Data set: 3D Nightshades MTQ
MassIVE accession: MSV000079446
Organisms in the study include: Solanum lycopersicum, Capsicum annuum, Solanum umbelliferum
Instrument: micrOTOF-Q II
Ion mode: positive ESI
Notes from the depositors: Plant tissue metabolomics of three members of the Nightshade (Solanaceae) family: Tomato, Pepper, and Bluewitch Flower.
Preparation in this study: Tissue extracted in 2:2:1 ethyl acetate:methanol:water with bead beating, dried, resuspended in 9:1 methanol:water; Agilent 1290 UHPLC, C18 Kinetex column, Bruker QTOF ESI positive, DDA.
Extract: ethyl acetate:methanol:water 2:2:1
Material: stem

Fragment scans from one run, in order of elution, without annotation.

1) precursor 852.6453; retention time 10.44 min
500.315	2
672.596	3
849.641	3
852.657	100

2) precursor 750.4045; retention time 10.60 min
693.349	5
709.377	100
710.385	44
711.376	44
712.382	12

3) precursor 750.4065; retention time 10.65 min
693.339	6
709.376	100
710.378	43
711.374	45
712.376	12

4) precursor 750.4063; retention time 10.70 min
693.350	5
709.383	100
710.386	44
711.382	45
712.382	14

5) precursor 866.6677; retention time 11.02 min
200.059	1
403.018	1
491.166	1
500.318	1
501.325	2
583.397	1
593.293	1
629.583	1
686.610	1
687.614	1
827.596	1
845.618	1
846.619	1
847.630	1
849.638	1
863.637	1
864.646	2
866.677	100

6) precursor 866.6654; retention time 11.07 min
592.261	6
799.625	5
845.607	6
866.669	100
